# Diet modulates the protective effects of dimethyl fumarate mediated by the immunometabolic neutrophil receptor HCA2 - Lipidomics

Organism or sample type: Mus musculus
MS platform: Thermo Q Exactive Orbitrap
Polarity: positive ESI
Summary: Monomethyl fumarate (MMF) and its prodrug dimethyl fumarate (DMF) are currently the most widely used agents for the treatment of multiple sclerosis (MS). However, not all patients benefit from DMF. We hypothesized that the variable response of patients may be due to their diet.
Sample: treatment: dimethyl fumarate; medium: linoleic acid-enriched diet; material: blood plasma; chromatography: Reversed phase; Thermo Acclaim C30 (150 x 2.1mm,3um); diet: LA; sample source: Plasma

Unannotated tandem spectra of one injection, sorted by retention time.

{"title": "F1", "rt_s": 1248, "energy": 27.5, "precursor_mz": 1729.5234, "ions": [[121.1013,12],[133.1005,16],[149.1329,18],[150.0892,12],[163.1123,12],[218.3100,14],[259.3497,13],[339.2917,17],[356.4035,16],[459.6903,20],[523.4747,24],[551.5061,22],[577.5189,100],[603.5355,27],[618.0768,21],[623.6091,18],[651.5398,38],[1228.6138,19]]}

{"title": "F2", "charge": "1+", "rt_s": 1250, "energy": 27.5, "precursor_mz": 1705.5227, "ions": [[121.1016,12],[123.1171,10],[135.1172,12],[239.2373,9],[265.2535,16],[313.2746,10],[339.2901,17],[549.4896,52],[550.4917,17],[551.5059,12],[575.5051,100],[576.5089,37],[577.5204,87],[578.5235,32],[601.5208,60],[602.5234,25],[603.5363,39],[604.5400,15]]}

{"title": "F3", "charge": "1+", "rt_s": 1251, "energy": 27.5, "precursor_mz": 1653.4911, "ions": [[135.1166,12],[265.2533,21],[495.4400,14],[521.4597,11],[523.4731,53],[524.4804,20],[549.4899,92],[550.4935,40],[551.5065,31],[552.5109,15],[575.5055,89],[576.5098,50],[577.5201,100],[578.5226,47],[601.5220,34],[602.5266,16],[603.5342,26],[604.5430,13]]}

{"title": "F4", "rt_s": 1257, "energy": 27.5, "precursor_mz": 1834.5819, "ions": [[132.6552,49],[153.3749,49],[174.4630,62],[227.3152,70],[339.2897,87],[478.6082,81],[478.6770,75],[481.2824,81],[577.5237,95],[1064.2964,100]]}

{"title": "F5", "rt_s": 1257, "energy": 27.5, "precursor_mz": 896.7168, "ions": [[83.0161,8],[91.9532,24],[95.0859,9],[135.1169,10],[181.9841,10],[264.2692,100],[265.2721,71],[358.2325,12],[569.0892,10],[833.9896,11],[867.9717,13]]}

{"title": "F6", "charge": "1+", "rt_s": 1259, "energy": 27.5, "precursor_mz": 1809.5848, "ions": [[135.1164,29],[149.1324,13],[205.1963,15],[247.2425,15],[265.2532,25],[271.2433,20],[289.2535,25],[313.2762,13],[339.2900,76],[577.5229,100],[578.5293,34],[601.5207,21],[602.5272,16],[603.5359,91],[604.5433,31],[627.5355,53],[628.5392,19],[890.2371,15]]}

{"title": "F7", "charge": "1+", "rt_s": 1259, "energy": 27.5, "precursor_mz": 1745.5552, "ions": [[121.9846,37],[190.7664,48],[226.8356,46],[228.6573,50],[228.9982,51],[240.2917,58],[251.1847,53],[271.7328,58],[272.8021,68],[450.3652,65],[577.5234,100]]}

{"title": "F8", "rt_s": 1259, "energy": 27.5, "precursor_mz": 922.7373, "ions": [[75.8834,40],[91.9483,100],[91.9543,97],[95.0860,65],[109.1016,62],[121.8499,48],[159.9097,43],[189.7738,47]]}

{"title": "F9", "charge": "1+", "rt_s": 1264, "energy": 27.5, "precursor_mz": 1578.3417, "ions": [[265.2533,1],[351.2306,1],[577.5200,11],[578.5261,2],[579.5282,2],[599.5032,15],[603.5363,6],[604.5429,2],[605.5441,2],[625.5185,10],[719.5793,2],[779.7593,1],[881.7597,100],[1474.1038,1]]}

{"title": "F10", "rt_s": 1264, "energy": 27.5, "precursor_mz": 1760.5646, "ions": [[121.1013,7],[135.1170,8],[158.2874,5],[164.9851,5],[183.6106,5],[239.2365,7],[265.2537,18],[265.9050,6],[313.2748,11],[339.2911,16],[459.9143,6],[552.5078,7],[577.5200,88],[578.5267,21],[601.5182,11],[603.5356,100],[604.5402,12],[1104.2578,8]]}

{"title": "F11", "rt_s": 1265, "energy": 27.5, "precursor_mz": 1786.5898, "ions": [[135.1177,18],[149.1342,10],[159.1176,13],[265.2536,16],[285.7389,12],[339.2915,52],[371.3670,14],[438.6202,16],[577.5214,98],[578.5264,24],[603.5380,100],[604.5408,48],[627.5422,23],[654.8108,19]]}

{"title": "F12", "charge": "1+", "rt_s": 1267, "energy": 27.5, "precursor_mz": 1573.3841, "ions": [[109.1016,4],[111.1168,2],[121.1015,4],[123.1164,3],[135.1173,4],[137.1323,1],[149.1319,2],[165.1633,1],[239.2371,4],[247.2432,3],[265.2532,12],[339.2889,2],[369.3529,2],[577.4254,2],[577.5209,100],[603.4344,1],[603.5368,52],[603.6373,1]]}

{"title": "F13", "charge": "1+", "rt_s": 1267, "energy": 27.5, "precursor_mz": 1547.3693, "ions": [[109.1014,4],[121.1019,2],[123.1168,3],[135.1176,2],[149.1335,2],[239.2376,7],[247.2444,2],[265.2546,4],[313.2764,2],[364.9529,2],[369.3538,3],[549.4966,5],[551.5059,42],[551.5854,3],[577.4261,2],[577.5206,100],[605.5566,4],[833.7626,2]]}

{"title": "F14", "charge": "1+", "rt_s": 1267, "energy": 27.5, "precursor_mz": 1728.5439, "ions": [[135.1168,13],[147.1169,15],[149.1329,10],[161.1329,12],[203.1808,8],[215.1794,8],[223.1675,55],[259.2422,10],[264.1946,8],[369.3521,99],[370.3552,92],[371.3586,38],[373.5235,8],[476.9900,8],[591.5142,100],[632.5394,27],[1011.0798,11],[1412.1147,11]]}

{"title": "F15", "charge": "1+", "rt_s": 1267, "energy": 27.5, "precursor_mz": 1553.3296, "ions": [[109.2246,3],[120.6903,3],[124.1606,4],[130.8184,3],[200.7562,4],[351.2317,7],[543.9269,5],[551.5085,7],[573.4902,7],[577.5220,16],[578.5306,7],[599.5016,27],[600.5103,10],[674.0412,5],[826.0558,6],[855.7452,100],[856.7484,88]]}

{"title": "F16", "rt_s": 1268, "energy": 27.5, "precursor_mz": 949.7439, "ions": [[71.8766,3],[81.0702,3],[91.9494,13],[97.9733,6],[211.1669,3],[238.0432,3],[577.5190,12],[599.4993,11],[603.5343,6],[625.5161,9],[881.5953,4],[881.7600,100]]}

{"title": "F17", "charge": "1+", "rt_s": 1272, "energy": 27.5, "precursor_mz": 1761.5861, "ions": [[121.1015,5],[135.1179,4],[137.1332,5],[148.9163,5],[149.1325,6],[192.5709,5],[247.2424,9],[265.2545,19],[305.0005,6],[339.2904,10],[505.1934,6],[577.5195,93],[578.5266,17],[601.5217,8],[603.5370,100],[604.5454,28],[605.5580,7],[854.8535,8]]}

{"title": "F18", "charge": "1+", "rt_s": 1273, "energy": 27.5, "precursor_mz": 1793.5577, "ions": [[155.9084,12],[170.1980,12],[170.5248,13],[218.2227,17],[255.9485,16],[500.6973,18],[605.8153,22],[620.4760,20],[625.5176,21],[881.7599,31],[882.7564,24],[907.7701,43],[933.7967,100],[934.7997,45],[1445.2222,26]]}

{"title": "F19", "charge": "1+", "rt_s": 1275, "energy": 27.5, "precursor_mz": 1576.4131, "ions": [[123.1173,18],[178.5925,15],[178.6131,16],[186.9030,18],[187.7531,18],[279.9380,24],[339.2905,28],[345.5182,21],[377.2790,23],[377.6232,21],[482.3234,25],[577.5282,25],[578.5215,31],[601.5090,23],[603.5413,100],[604.5375,38],[957.8077,24],[1175.3024,27]]}

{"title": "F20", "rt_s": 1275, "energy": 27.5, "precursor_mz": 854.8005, "ions": [[71.0854,11],[91.9507,100],[95.0857,14],[387.2334,12],[408.9397,15],[515.3277,12],[515.4036,12],[554.5176,15],[579.5264,19],[580.5314,29],[627.3509,13]]}

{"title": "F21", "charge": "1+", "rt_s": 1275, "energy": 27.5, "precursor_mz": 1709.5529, "ions": [[129.0370,38],[164.2531,60],[198.8307,48],[293.9320,60],[352.9520,64],[359.6095,63],[370.0257,62],[468.4275,71],[531.9009,77],[725.7563,78],[1265.1099,85],[1470.2587,100]]}

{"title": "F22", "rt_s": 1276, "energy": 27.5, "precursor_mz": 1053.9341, "ions": [[86.0967,8],[88.9464,2],[91.9506,13],[158.2048,2],[175.0162,2],[184.0739,100],[207.1037,2],[306.3501,3],[327.6926,2],[517.9973,3],[615.3479,2],[729.2153,3],[750.7125,2]]}

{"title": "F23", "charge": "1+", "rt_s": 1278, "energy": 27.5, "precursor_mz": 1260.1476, "ions": [[91.9488,18],[91.9540,20],[178.0887,17],[233.8533,18],[369.3532,100],[370.3555,47],[385.1746,16],[650.9345,20],[1043.1627,20]]}

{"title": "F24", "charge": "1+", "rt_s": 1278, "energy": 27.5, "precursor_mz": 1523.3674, "ions": [[137.4725,30],[153.4541,27],[172.2317,28],[181.0045,30],[251.4409,29],[577.5148,100],[578.5190,76],[719.4012,31],[1022.7703,37],[1517.8036,35]]}

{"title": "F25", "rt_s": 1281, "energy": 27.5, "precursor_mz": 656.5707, "ions": [[83.0858,32],[91.9482,68],[91.9541,78],[95.0859,65],[127.0333,32],[190.9997,37],[439.3810,100],[487.6732,37],[586.1056,39],[592.6616,47]]}

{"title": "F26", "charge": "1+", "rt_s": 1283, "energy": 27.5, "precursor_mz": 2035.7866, "ions": [[147.1172,10],[149.1329,4],[161.1329,12],[175.1486,5],[189.1648,3],[203.1799,4],[215.1801,4],[217.1972,2],[229.1965,3],[233.2275,5],[243.2119,5],[247.2435,3],[257.2276,4],[259.2436,3],[273.2593,4],[287.2739,4],[369.3528,100],[370.3558,15]]}

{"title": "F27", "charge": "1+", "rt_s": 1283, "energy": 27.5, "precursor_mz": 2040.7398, "ions": [[147.1168,1],[161.1331,2],[262.1009,1],[324.8373,1],[327.2304,39],[328.2343,4],[369.3519,6],[370.3577,3],[371.3614,2],[647.6665,2],[681.2203,1],[695.5765,100],[696.5782,23],[716.6472,1],[817.8608,2],[993.8859,2],[1054.9052,2],[1990.6271,2]]}

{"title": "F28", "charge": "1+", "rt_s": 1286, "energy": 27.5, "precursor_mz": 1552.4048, "ions": [[199.1475,10],[204.7077,9],[351.9715,11],[551.5081,21],[552.5071,18],[577.5162,65],[578.5255,36],[579.5361,100],[580.5432,43],[587.3393,13],[605.5485,71],[606.5530,28],[658.4810,13],[936.5226,13],[938.1740,15],[1395.6718,15]]}

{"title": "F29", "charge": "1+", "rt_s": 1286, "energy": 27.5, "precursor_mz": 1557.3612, "ions": [[111.1167,5],[126.6539,5],[142.2719,6],[177.6819,6],[370.8598,8],[420.8095,10],[600.5072,10],[627.5374,14],[709.4911,10],[857.7572,19],[858.7599,13],[873.2493,10],[883.7712,96],[884.7833,100],[1241.7794,13]]}

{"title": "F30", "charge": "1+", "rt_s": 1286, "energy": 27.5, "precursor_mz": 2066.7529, "ions": [[178.5286,65],[197.7526,60],[209.1275,100],[250.7500,76],[252.8058,68],[303.8530,77],[312.4439,91],[319.7744,89],[346.3957,80],[353.6108,95],[417.7769,77],[442.5428,94],[550.1789,88],[694.5140,100],[724.7220,97]]}

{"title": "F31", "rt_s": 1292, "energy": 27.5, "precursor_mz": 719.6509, "ions": [[71.0856,26],[91.9496,100],[95.0856,36],[109.1012,27],[111.1177,32],[123.1179,30],[147.1171,68],[149.1324,52],[161.1327,35],[355.2183,28],[369.3517,34],[370.3543,52],[397.3860,52],[398.3869,84],[460.7055,30]]}

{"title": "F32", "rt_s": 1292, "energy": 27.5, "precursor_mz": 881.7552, "ions": [[71.0859,57],[81.0701,66],[85.1017,36],[91.9485,75],[91.9548,67],[95.0858,86],[97.1016,34],[109.1020,52],[135.1164,33],[218.2152,33],[560.0025,31],[579.5283,84],[580.5321,67],[581.5449,36],[607.5602,75],[608.5602,69],[640.2782,32],[881.7494,100]]}

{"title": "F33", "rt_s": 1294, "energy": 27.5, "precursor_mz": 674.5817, "ions": [[57.0706,15],[91.9537,20],[109.9582,14],[164.9976,14],[303.2312,23],[304.2349,50],[305.2376,38],[306.2400,19],[637.3159,18],[674.5881,100]]}

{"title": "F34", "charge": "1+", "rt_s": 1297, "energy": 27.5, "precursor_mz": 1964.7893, "ions": [[135.1172,6],[147.1173,10],[149.1330,4],[161.1330,10],[175.1487,6],[189.1643,3],[203.1802,4],[215.1801,4],[229.1957,3],[233.2270,4],[243.2115,6],[247.2427,2],[257.2271,4],[259.2429,4],[273.2583,2],[287.2740,4],[369.3528,100],[370.3558,13]]}

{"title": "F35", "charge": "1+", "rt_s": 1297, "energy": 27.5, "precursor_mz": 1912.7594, "ions": [[135.1172,7],[147.1173,10],[149.1329,4],[161.1330,10],[175.1487,5],[189.1645,3],[203.1802,4],[215.1800,4],[229.1958,2],[233.2271,4],[243.2114,6],[247.2428,2],[257.2268,3],[259.2430,4],[273.2583,2],[287.2742,4],[369.3528,100],[370.3558,16]]}

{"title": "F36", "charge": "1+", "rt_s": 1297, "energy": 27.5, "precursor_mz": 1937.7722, "ions": [[135.1172,7],[147.1173,10],[149.1330,4],[161.1330,11],[175.1487,5],[189.1645,3],[203.1799,3],[215.1801,4],[219.2113,3],[229.1956,2],[233.2270,4],[243.2113,6],[247.2430,2],[257.2269,3],[259.2427,4],[287.2741,4],[369.3528,100],[370.3559,16]]}

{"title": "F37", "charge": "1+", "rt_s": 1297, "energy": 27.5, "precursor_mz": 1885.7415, "ions": [[135.1173,7],[147.1173,9],[149.1330,5],[161.1331,10],[175.1486,5],[189.1646,4],[203.1802,3],[215.1800,4],[229.1956,3],[233.2268,4],[243.2115,6],[247.2423,2],[257.2274,3],[259.2425,4],[273.2589,2],[287.2727,3],[369.3527,100],[370.3558,16]]}

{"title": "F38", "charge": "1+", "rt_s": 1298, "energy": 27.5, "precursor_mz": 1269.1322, "ions": [[91.9500,22],[118.9575,4],[202.9260,4],[277.2165,6],[303.2308,74],[304.2335,21],[369.3521,10],[370.3558,5],[371.3626,4],[486.6826,4],[645.5598,7],[646.5562,8],[671.5764,95],[672.4706,6],[672.5786,100],[838.2787,4],[968.6362,4],[1184.0306,5]]}

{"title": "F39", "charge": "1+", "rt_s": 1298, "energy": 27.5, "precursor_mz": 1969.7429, "ions": [[135.1170,3],[147.1171,4],[161.1325,5],[175.1488,2],[215.1799,2],[303.2305,34],[304.2327,3],[329.2466,19],[369.3521,23],[370.3562,21],[371.3596,9],[671.5762,100],[672.5788,26],[697.5921,44],[698.5994,12],[850.4122,2],[1514.4532,2],[1952.6455,2]]}

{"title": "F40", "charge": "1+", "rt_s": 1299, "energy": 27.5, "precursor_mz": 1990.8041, "ions": [[147.1173,10],[149.1330,4],[161.1331,10],[175.1487,5],[189.1645,3],[203.1799,4],[215.1804,4],[217.1953,2],[229.1959,3],[233.2275,4],[243.2117,6],[247.2430,2],[257.2272,3],[259.2430,4],[273.2582,2],[287.2741,3],[369.3528,100],[370.3558,14]]}

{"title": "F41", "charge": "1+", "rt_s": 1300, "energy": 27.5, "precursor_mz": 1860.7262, "ions": [[135.1167,5],[147.1174,9],[149.1327,3],[161.1327,9],[175.1484,4],[189.1638,5],[203.1802,3],[215.1800,4],[229.1956,2],[233.2273,4],[243.2114,6],[247.2433,2],[257.2269,3],[259.2432,4],[287.2746,2],[369.3527,100],[369.4216,2],[370.3549,16]]}

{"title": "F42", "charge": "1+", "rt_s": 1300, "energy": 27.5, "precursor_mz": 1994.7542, "ions": [[147.1169,4],[161.1325,4],[175.1489,2],[215.1796,2],[218.6830,2],[303.2309,22],[329.2463,36],[330.2489,4],[369.3525,18],[370.3567,17],[371.3609,7],[671.5758,63],[672.5778,16],[697.5920,100],[697.7162,4],[698.5965,23],[915.2196,2],[1571.0940,3]]}

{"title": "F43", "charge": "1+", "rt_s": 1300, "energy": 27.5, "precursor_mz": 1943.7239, "ions": [[135.1166,6],[147.1167,10],[161.1324,7],[243.2114,3],[257.2282,3],[303.2305,28],[329.2459,38],[330.4608,3],[369.3517,43],[370.3559,28],[371.3605,10],[645.5624,5],[671.5756,100],[672.5795,22],[697.5917,92],[698.5963,22],[1639.4285,4],[1649.9667,4]]}

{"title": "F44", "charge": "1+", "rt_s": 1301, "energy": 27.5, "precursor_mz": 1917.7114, "ions": [[135.1174,4],[147.1170,5],[161.1322,3],[255.2098,3],[303.2308,36],[324.2446,3],[329.2465,7],[369.3518,27],[370.3555,20],[371.3610,6],[569.7099,4],[590.9215,4],[609.1224,4],[671.5767,100],[672.5789,29],[697.5892,28],[1296.7897,4],[1707.6360,5]]}

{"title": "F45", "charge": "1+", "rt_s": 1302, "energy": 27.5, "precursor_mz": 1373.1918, "ions": [[95.0860,2],[109.1018,2],[121.1029,1],[147.1175,2],[148.1202,1],[149.1328,2],[161.1333,3],[175.1487,2],[329.2460,78],[330.2489,24],[369.3527,5],[370.3546,3],[372.3687,1],[697.5917,93],[697.6984,2],[698.5953,100],[898.6392,1],[909.6762,1]]}

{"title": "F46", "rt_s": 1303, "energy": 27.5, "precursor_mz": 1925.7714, "ions": [[135.1171,6],[147.1168,8],[161.1328,8],[175.1485,5],[203.1797,3],[215.1804,5],[229.1960,5],[233.2272,5],[243.2115,6],[247.2409,3],[257.2259,3],[369.3528,100],[369.3983,6],[393.1642,3],[524.7976,3],[667.2990,3],[1221.7745,3],[1661.4250,4]]}

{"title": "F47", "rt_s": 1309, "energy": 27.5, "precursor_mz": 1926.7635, "ions": [[147.1169,11],[161.1324,13],[188.1709,5],[243.2128,8],[297.7313,7],[369.3517,100],[370.3564,54],[371.3621,10],[409.5654,8],[688.6697,8],[1252.1089,10]]}

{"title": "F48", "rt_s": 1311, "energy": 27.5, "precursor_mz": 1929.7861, "ions": [[147.1168,12],[149.1331,5],[161.1326,6],[189.0445,6],[190.7834,5],[191.6162,5],[281.6871,7],[328.1696,7],[369.3527,100],[397.8331,7],[714.3774,9],[1108.2936,10],[1201.1663,13],[1352.7633,11],[1474.7035,9]]}

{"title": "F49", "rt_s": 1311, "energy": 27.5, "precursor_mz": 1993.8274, "ions": [[147.1167,13],[148.1202,4],[149.1327,5],[161.1327,12],[175.1487,4],[203.1799,4],[215.1800,8],[215.2029,3],[217.1947,3],[229.1965,5],[243.2110,8],[247.2433,6],[259.2426,6],[369.3524,100],[370.3551,34],[371.3586,5],[501.3097,5],[844.3922,6]]}

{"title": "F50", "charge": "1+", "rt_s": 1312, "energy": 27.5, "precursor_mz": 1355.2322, "ions": [[161.1333,51],[204.9248,45],[221.9104,48],[266.2718,45],[369.3510,94],[370.3563,100],[433.3224,57],[634.7465,52]]}

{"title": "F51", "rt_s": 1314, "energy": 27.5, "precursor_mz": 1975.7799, "ions": [[147.1172,9],[149.1331,4],[161.1331,9],[175.1484,5],[189.1643,3],[203.1804,3],[215.1803,3],[233.2273,3],[243.2114,4],[257.2271,3],[259.2421,4],[305.2459,37],[369.3527,60],[370.3560,32],[371.3595,14],[372.3623,3],[673.5917,100],[674.5952,25]]}

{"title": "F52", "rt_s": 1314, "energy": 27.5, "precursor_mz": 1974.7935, "ions": [[147.1172,16],[148.1206,7],[149.1331,6],[161.1330,16],[162.1364,6],[175.1487,8],[189.1645,6],[203.1803,5],[215.1802,5],[233.2272,5],[243.2114,8],[259.2429,5],[305.2460,15],[369.3527,100],[370.3559,97],[371.3592,34],[372.3634,6],[673.5914,46]]}

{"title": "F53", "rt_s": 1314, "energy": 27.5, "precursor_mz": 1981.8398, "ions": [[147.1172,16],[149.1325,6],[161.1329,16],[162.1363,7],[175.1483,8],[189.1638,6],[215.1792,6],[229.1955,7],[243.2116,9],[257.2275,5],[259.2430,6],[305.2463,9],[369.3526,100],[370.3559,92],[371.3600,29],[372.3635,6],[673.5908,37],[680.6365,17]]}

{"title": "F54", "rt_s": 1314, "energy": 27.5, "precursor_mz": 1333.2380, "ions": [[95.0858,7],[109.1014,8],[121.1015,5],[135.1173,12],[147.1173,16],[149.1328,6],[161.1329,17],[175.1487,7],[189.1649,5],[203.1800,4],[215.1796,5],[233.2275,5],[243.2113,7],[257.2278,4],[259.2428,5],[287.2744,4],[369.3526,100],[370.3563,5]]}

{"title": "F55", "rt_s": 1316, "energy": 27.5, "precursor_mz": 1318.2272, "ions": [[95.0858,7],[97.1015,4],[109.1016,8],[123.1171,4],[135.1172,12],[147.1172,17],[149.1329,7],[161.1330,17],[175.1486,8],[189.1639,5],[203.1796,5],[215.1801,6],[233.2272,5],[243.2113,7],[257.2274,4],[259.2436,5],[369.3527,100],[370.3556,11]]}

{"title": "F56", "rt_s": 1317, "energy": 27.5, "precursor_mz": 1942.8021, "ions": [[135.1175,6],[147.1172,8],[149.1329,4],[161.1332,10],[175.1483,5],[189.1646,3],[203.1799,3],[215.1803,3],[229.1944,3],[233.2269,3],[243.2118,5],[247.2425,2],[257.2268,3],[259.2427,3],[273.2591,3],[287.2746,3],[369.3526,100],[370.3560,11]]}

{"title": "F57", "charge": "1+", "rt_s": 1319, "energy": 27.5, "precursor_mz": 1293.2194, "ions": [[95.0857,6],[109.1014,7],[111.1172,3],[121.1016,4],[123.1172,4],[135.1173,11],[147.1172,14],[149.1329,7],[161.1330,16],[175.1487,8],[189.1643,5],[203.1799,6],[215.1802,4],[233.2271,4],[243.2117,7],[259.2432,4],[287.2733,4],[369.3525,100]]}

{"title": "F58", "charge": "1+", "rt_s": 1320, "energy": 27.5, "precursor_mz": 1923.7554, "ions": [[135.1172,3],[147.1173,5],[149.1330,2],[161.1333,4],[175.1490,2],[215.1790,2],[243.2112,2],[279.2303,11],[305.2460,36],[306.2496,4],[369.3527,26],[370.3558,18],[371.3595,8],[647.5766,23],[648.5752,4],[673.5917,100],[674.5953,27],[688.6013,2]]}

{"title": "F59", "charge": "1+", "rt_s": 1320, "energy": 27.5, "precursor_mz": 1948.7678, "ions": [[135.1172,3],[147.1173,4],[149.1328,2],[161.1332,4],[175.1482,2],[189.1642,1],[243.2116,1],[259.2423,1],[279.2309,2],[305.2460,37],[306.2491,4],[369.3525,23],[370.3560,13],[371.3592,6],[372.3645,2],[647.5729,4],[673.5917,100],[674.5953,28]]}

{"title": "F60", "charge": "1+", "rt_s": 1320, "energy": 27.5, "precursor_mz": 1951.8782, "ions": [[135.1171,7],[147.1172,12],[149.1329,5],[161.1331,12],[175.1489,6],[189.1644,4],[203.1802,4],[215.1801,4],[233.2272,4],[243.2111,6],[287.2737,4],[305.2458,15],[306.2497,5],[369.3526,100],[370.3556,16],[673.5912,24],[674.5953,30],[675.5984,12]]}

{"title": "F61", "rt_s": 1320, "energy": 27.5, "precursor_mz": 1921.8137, "ions": [[135.1173,10],[147.1173,15],[148.1207,4],[149.1331,7],[161.1330,16],[162.1364,5],[175.1486,8],[189.1642,5],[203.1801,6],[215.1799,5],[233.2269,5],[243.2115,7],[257.2270,4],[259.2426,4],[287.2737,4],[369.3526,100],[370.3559,80],[371.3594,22]]}

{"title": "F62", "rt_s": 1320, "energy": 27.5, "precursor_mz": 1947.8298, "ions": [[135.1172,10],[147.1173,15],[148.1208,4],[149.1330,6],[161.1330,15],[162.1361,4],[175.1487,7],[189.1641,5],[203.1801,5],[215.1799,5],[233.2271,4],[243.2111,8],[244.2145,4],[259.2437,4],[287.2737,4],[369.3526,100],[370.3559,74],[371.3594,19]]}

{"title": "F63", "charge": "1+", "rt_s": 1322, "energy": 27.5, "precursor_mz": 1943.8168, "ions": [[135.1172,6],[147.1172,10],[149.1329,4],[161.1329,10],[175.1487,5],[189.1644,4],[203.1802,3],[215.1800,4],[219.2114,2],[229.1959,2],[233.2269,4],[243.2114,6],[247.2428,2],[257.2273,3],[259.2424,4],[287.2743,4],[369.3527,100],[370.3559,14]]}

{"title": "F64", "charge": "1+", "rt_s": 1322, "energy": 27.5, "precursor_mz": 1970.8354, "ions": [[147.1174,9],[149.1324,4],[161.1329,9],[175.1485,6],[189.1639,3],[203.1806,2],[215.1797,3],[219.2115,3],[229.1952,3],[233.2271,3],[243.2113,5],[247.2426,3],[257.2265,4],[259.2423,3],[273.2582,3],[287.2742,4],[369.3526,100],[370.3562,16]]}

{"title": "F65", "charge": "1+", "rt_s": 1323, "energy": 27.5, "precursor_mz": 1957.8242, "ions": [[135.1169,7],[147.1168,11],[161.1327,10],[203.1798,6],[243.2119,10],[300.9977,5],[305.2469,27],[312.2891,23],[313.2895,7],[369.3528,100],[370.3573,8],[373.2679,5],[383.3690,17],[562.7391,5],[673.5917,50],[674.5978,25],[680.6372,53],[681.6395,23]]}

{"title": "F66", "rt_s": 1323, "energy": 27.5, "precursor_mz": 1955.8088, "ions": [[147.1174,10],[149.1325,8],[161.1328,15],[175.1480,11],[257.2259,10],[305.2463,25],[312.2901,20],[320.1929,10],[369.3538,100],[370.3578,54],[371.3622,16],[453.1520,10],[536.0639,13],[673.5903,86],[675.6027,23],[676.6084,25],[680.6357,55],[857.1787,13]]}

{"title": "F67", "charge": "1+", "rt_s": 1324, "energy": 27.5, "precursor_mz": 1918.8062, "ions": [[135.1173,8],[147.1173,9],[149.1329,4],[161.1330,11],[175.1486,6],[189.1643,4],[203.1803,4],[215.1800,4],[229.1960,3],[233.2268,3],[243.2115,6],[247.2424,3],[257.2269,4],[259.2426,4],[273.2592,2],[287.2740,4],[369.3528,100],[370.3558,17]]}

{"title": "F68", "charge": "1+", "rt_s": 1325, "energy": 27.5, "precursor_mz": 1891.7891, "ions": [[135.1172,7],[147.1172,10],[149.1329,4],[161.1329,11],[175.1486,6],[179.1800,2],[189.1644,4],[203.1796,3],[215.1801,3],[229.1959,3],[233.2274,3],[243.2113,6],[247.2425,2],[257.2269,4],[259.2424,4],[287.2740,4],[369.3526,100],[370.3557,18]]}

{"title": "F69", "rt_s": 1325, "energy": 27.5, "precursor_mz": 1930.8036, "ions": [[161.1329,17],[210.8125,10],[245.8515,10],[279.2300,13],[300.6631,12],[312.2910,43],[369.3531,96],[370.3571,28],[647.5838,18],[680.6356,100],[681.6453,25],[1047.6616,15],[1060.4697,16],[1546.6447,17]]}

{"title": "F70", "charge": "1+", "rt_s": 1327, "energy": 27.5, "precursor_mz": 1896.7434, "ions": [[132.9981,6],[147.1167,8],[176.1460,7],[227.9802,8],[272.7380,7],[279.2301,60],[349.0860,10],[369.3533,33],[370.3575,27],[647.5768,100],[648.5809,35],[688.6103,15],[769.6175,12]]}

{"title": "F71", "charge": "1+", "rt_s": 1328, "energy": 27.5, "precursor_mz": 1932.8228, "ions": [[135.1169,5],[147.1174,12],[149.1325,5],[161.1327,10],[175.1481,7],[203.1794,4],[215.1801,5],[229.1959,4],[243.2117,4],[259.2434,4],[287.2742,5],[369.3528,100],[370.3558,15],[680.6411,5],[681.6382,4],[944.7262,3],[1318.2913,3],[1751.9191,3]]}

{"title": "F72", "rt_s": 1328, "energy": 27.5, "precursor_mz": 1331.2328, "ions": [[91.9484,39],[91.9543,44],[127.9318,20],[135.1172,22],[147.1183,32],[175.1484,23],[243.1205,22],[244.9659,19],[369.3539,100],[370.3551,35],[590.3036,27],[634.0625,24],[646.6042,23],[673.5860,75],[680.6344,47],[875.1570,27]]}

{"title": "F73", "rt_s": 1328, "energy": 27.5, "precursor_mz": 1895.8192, "ions": [[135.1171,11],[149.1337,9],[151.7891,9],[161.1321,9],[228.1187,11],[369.3537,100],[370.3578,30],[371.3640,23],[393.9175,12],[408.1465,12],[487.7961,12],[640.0153,13],[640.8298,14],[673.5856,19],[804.1189,14],[859.5888,16],[903.5385,14],[1771.3370,18]]}

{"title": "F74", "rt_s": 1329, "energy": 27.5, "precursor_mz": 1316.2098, "ions": [[91.9527,100],[147.1177,27],[161.1325,18],[168.0116,16],[201.1652,15],[332.0873,18],[342.1231,17],[369.3532,94],[370.3556,45],[731.9080,21]]}
